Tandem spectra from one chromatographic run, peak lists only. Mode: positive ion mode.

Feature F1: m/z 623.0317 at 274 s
269.9243   479; 289.9325   766; 291.9280   443; 331.9449   1353; 351.9516   880; 353.9469   448; 373.9570   440; 393.9643   2341; 413.9716   1464; 415.9670   1354; 455.9833   2036; 457.9784   545; 475.9904   2101; 477.9852   3818; 540.0037   10000; 541.0054   987; 558.0143   3263; 623.0314   9198

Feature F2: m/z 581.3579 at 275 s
119.0624   859; 131.0633   752; 136.0905   1738; 143.0646   1091; 145.0800   1306; 157.0813   1289; 164.0878   1212; 171.0979   1185; 181.0831   894; 182.0996   10000; 183.1015   1849; 209.1166   2158; 223.1331   3013; 234.0984   895; 251.1297   3606; 252.1322   986; 253.1447   821; 432.2478   1584

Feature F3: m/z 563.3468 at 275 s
119.0623   1387; 131.0627   1556; 136.0900   2474; 143.0640   2517; 145.0799   2634; 157.0813   2046; 164.0880   1365; 171.0975   1421; 181.0828   1486; 182.0996   10000; 183.1012   2367; 209.1164   3037; 223.1332   3799; 233.1179   1426; 234.0981   1973; 251.1297   5439; 252.1313   1604; 432.2477   2632

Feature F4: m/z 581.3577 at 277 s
136.0903   1694; 143.0644   995; 145.0806   1290; 157.0809   1238; 164.0881   1219; 171.0977   936; 181.0832   949; 182.0995   10000; 183.1014   1804; 209.1163   1470; 223.1332   2363; 225.1489   1326; 234.0983   897; 251.1298   2712; 253.1452   2017; 432.2484   964; 485.2988   4885; 486.3028   1526

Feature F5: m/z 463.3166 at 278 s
93.0439   3572; 95.0597   3760; 105.0452   5171; 119.0621   5239; 131.0635   4915; 133.0793   6147; 143.0643   4412; 145.0804   10000; 147.0960   4375; 157.0814   4460; 159.0972   6221; 169.0822   3623; 171.0982   6733; 183.0989   7593; 185.1148   6963; 197.1156   5347; 199.1316   4067; 211.1322   3567

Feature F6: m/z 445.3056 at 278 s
93.0437   3848; 105.0451   5254; 107.0612   3789; 119.0622   5522; 131.0633   6387; 133.0793   5029; 143.0642   5254; 145.0805   10000; 157.0813   4866; 159.0972   5532; 169.0822   4492; 171.0977   6235; 183.0988   6431; 185.1150   5376; 195.1000   5542; 197.1154   5049; 209.1166   3911; 445.3058   6992

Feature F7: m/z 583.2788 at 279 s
131.0629   194; 133.0792   202; 136.0906   279; 145.0803   298; 157.0818   235; 171.0975   190; 182.0995   1586; 183.1012   361; 209.1172   199; 211.1321   227; 225.1488   341; 235.1336   214; 253.1450   572; 441.3082   1012; 442.3112   368; 485.2989   10000; 486.3019   4309; 487.3062   649

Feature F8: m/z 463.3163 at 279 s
93.0439   4309; 95.0597   3958; 105.0453   5039; 119.0622   5122; 131.0635   5288; 133.0790   6333; 143.0644   4399; 145.0802   10000; 147.0960   4419; 157.0811   4553; 159.0970   6660; 169.0822   3977; 171.0980   6704; 173.1135   3940; 183.0990   6953; 185.1146   7642; 197.1156   5557; 199.1313   3979

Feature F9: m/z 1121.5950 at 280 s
121.0781   4194; 133.0793   5176; 135.0950   4377; 145.0802   7368; 147.0964   5059; 159.0972   5112; 161.1128   3738; 171.0985   6104; 173.1138   4255; 183.0986   4060; 185.1149   6924; 187.1309   3870; 189.1465   3879; 197.1157   4175; 199.1314   3755; 307.2320   4583; 445.3050   10000; 463.3152   7627

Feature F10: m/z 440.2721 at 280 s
95.0593   587; 105.0449   364; 109.0767   395; 131.0633   370; 133.0793   369; 143.0650   504; 145.0799   782; 155.0668   350; 171.0982   434; 183.0992   435; 195.0994   335; 197.1145   378; 209.1168   356; 243.2173   411; 268.2510   1228; 299.2480   10000; 300.2516   2781; 301.2523   341

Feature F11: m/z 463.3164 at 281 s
93.0437   4021; 95.0594   4255; 105.0450   5664; 107.0611   4036; 119.0620   5327; 131.0632   5332; 133.0792   6392; 143.0645   4434; 145.0803   10000; 147.0959   4414; 157.0807   4490; 159.0972   6826; 171.0979   7397; 173.1136   3645; 183.0988   6982; 185.1147   6987; 197.1155   5708; 211.1324   3616

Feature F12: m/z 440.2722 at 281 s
81.0420   161; 85.0742   140; 95.0594   310; 98.9587   226; 109.0762   249; 123.0943   223; 137.1110   160; 145.0806   147; 154.9898   497; 173.0015   176; 216.0473   105; 243.2189   202; 268.2514   1497; 269.2559   338; 299.2475   10000; 300.2509   2183; 301.2549   239

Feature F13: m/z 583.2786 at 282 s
136.0898   233; 143.0650   255; 145.0800   261; 155.0628   194; 157.0807   194; 182.0996   1095; 183.0997   343; 209.1164   230; 211.1321   251; 251.1289   319; 263.1277   291; 371.2293   235; 441.3066   807; 442.3122   473; 485.2988   10000; 486.3023   3916; 487.3070   736; 558.0162   214

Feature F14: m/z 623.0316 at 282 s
287.9369   449; 289.9323   639; 331.9455   1253; 351.9525   836; 353.9467   502; 373.9574   408; 393.9633   2162; 413.9702   1407; 415.9666   1375; 455.9835   1901; 457.9792   668; 475.9898   2258; 477.9853   3706; 478.9844   412; 540.0037   10000; 541.0058   1013; 558.0153   3226; 623.0310   9324

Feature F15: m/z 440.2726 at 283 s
71.0568   125; 85.0741   153; 95.0601   346; 98.9591   269; 109.0769   325; 123.0938   203; 123.9936   140; 137.1111   154; 154.9896   448; 173.0025   212; 243.2172   152; 268.2512   1890; 269.2543   440; 299.2475   10000; 300.2505   2340; 301.2528   259; 437.1884   122; 438.1909   117

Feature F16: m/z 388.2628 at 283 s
83.0585   284; 84.0174   4138; 93.0442   267; 97.0393   225; 97.0752   462; 102.0300   2922; 107.0615   264; 109.0775   314; 121.0776   562; 130.0275   10000; 131.0303   571; 135.0953   576; 148.0395   7192; 149.0428   517; 149.1121   422; 205.1784   243; 237.0129   232; 293.0440   281

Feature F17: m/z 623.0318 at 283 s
269.9250   403; 289.9319   727; 291.9279   426; 331.9452   1221; 351.9514   833; 353.9471   427; 373.9569   412; 393.9637   2194; 413.9709   1352; 415.9669   1192; 455.9830   1977; 457.9789   584; 475.9900   2119; 477.9862   3777; 540.0039   10000; 541.0076   913; 558.0151   3094; 623.0320   9004

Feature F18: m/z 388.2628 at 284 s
81.0423   246; 83.0584   435; 84.0173   5503; 85.0199   287; 93.0437   315; 95.0603   271; 97.0397   252; 97.0759   355; 102.0299   3276; 107.0610   318; 121.0784   376; 130.0276   10000; 131.0311   655; 135.0954   666; 148.0397   6860; 149.0428   525; 149.1125   415; 205.1782   278

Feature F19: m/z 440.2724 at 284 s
95.0591   321; 98.9584   368; 109.0757   309; 131.0618   173; 133.0796   201; 136.0533   207; 145.0801   350; 154.9905   312; 183.0997   202; 197.1139   228; 211.1317   211; 229.1404   377; 243.2191   184; 268.2516   1436; 269.2538   292; 299.2470   10000; 300.2510   2235; 301.2549   270

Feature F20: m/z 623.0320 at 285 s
269.9252   431; 289.9319   724; 290.9170   442; 331.9444   1271; 351.9514   988; 353.9476   503; 373.9576   499; 393.9642   2554; 413.9717   1552; 415.9666   1419; 455.9831   2044; 457.9809   632; 475.9902   2495; 477.9854   4223; 540.0038   10000; 541.0062   959; 558.0146   3619; 623.0319   9608

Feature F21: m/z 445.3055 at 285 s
105.0452   5610; 117.0464   3496; 119.0625   5142; 131.0628   6592; 133.0791   6636; 143.0645   5059; 145.0801   10000; 147.0964   3999; 157.0810   4683; 159.0971   4949; 169.0831   3547; 171.0979   5952; 173.1135   3982; 183.0992   5312; 185.1152   5420; 195.0996   3796; 197.1151   5464; 445.3047   4480

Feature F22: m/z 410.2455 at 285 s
70.0365   582; 84.0187   458; 86.0677   273; 119.0630   546; 120.0578   573; 129.0800   524; 133.0444   276; 136.0536   331; 152.0108   700; 158.0708   291; 167.0697   385; 170.0230   1161; 281.1964   403; 353.1501   321; 364.2407   288; 392.2356   297; 408.2713   273; 410.2448   10000

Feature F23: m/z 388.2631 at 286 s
83.0582   515; 84.0174   5757; 93.0439   314; 95.0592   340; 97.0749   565; 102.0301   2998; 107.0610   361; 109.0772   275; 120.0584   312; 121.0780   496; 123.0938   285; 130.0278   10000; 131.0317   680; 135.0945   558; 148.0397   5776; 149.0442   366; 149.1117   469; 205.1791   283

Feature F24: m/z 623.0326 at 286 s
269.9249   497; 289.9322   696; 290.9161   433; 291.9286   441; 331.9447   1222; 351.9525   786; 353.9474   449; 393.9650   2234; 413.9708   1342; 415.9662   1363; 455.9830   2173; 457.9792   562; 475.9900   2122; 477.9857   3554; 540.0046   10000; 541.0067   1009; 558.0151   3225; 623.0317   9284

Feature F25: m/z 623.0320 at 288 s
269.9253   489; 289.9325   662; 329.9503   486; 331.9449   1191; 351.9527   866; 353.9472   420; 393.9642   2421; 413.9709   1374; 415.9674   1545; 455.9833   2185; 457.9780   665; 475.9900   2271; 477.9860   3929; 478.9839   471; 540.0037   10000; 541.0074   965; 558.0151   3444; 623.0316   9691

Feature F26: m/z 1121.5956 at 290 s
119.0618   2214; 121.0782   3411; 131.0635   2388; 133.0794   3154; 145.0800   4512; 147.0959   3142; 157.0815   2417; 159.0972   3142; 171.0986   3625; 183.0986   2168; 185.1154   2263; 197.1159   2512; 213.1478   3201; 231.1241   3159; 445.3047   5376; 446.3089   2238; 463.3171   10000; 464.3206   4556

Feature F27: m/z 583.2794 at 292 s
70.0350   364; 86.0695   537; 110.0460   430; 129.0798   486; 143.0635   320; 145.0819   376; 182.1003   598; 183.1007   342; 263.1256   467; 371.2242   464; 439.2933   533; 441.3060   821; 483.2838   3245; 484.2849   834; 485.2991   10000; 486.3018   4124; 487.3057   795; 558.0135   383

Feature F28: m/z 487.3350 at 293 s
70.0356   738; 84.0174   3730; 86.0693   1086; 102.0302   10000; 103.0339   394; 116.0479   580; 129.0799   467; 132.0802   1361; 136.0535   398; 191.1627   898; 197.1126   1439; 209.1746   1123; 226.2016   5698; 227.2050   805; 243.1204   665; 328.2391   1606; 329.2397   461; 356.2361   721

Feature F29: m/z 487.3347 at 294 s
84.0172   4143; 86.0698   718; 102.0297   10000; 103.0321   278; 130.0280   557; 132.0797   1122; 135.0950   438; 191.1622   880; 197.1118   1492; 209.1739   1364; 226.2016   3523; 227.2049   1019; 243.1200   930; 244.2116   375; 310.2295   468; 328.2377   1489; 329.2410   284; 356.2340   630

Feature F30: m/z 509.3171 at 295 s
114.0661   218; 120.0583   229; 129.0804   334; 136.0546   212; 152.0114   213; 155.0630   225; 170.0231   432; 212.0372   429; 267.1825   375; 350.2214   437; 359.1045   221; 378.2184   1409; 379.2192   235; 396.2290   10000; 397.2327   2559; 398.2356   375; 410.2427   242; 509.3164   7388

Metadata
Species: Bacillus sp.
Acquired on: impact HD
Extract: SPE HLB, 100% MeOH elution
Setting: human skin isolate
Material: culture extract of skin isolate
Medium: TSB
Study: Human Skin Microbiome Isolates
Keywords: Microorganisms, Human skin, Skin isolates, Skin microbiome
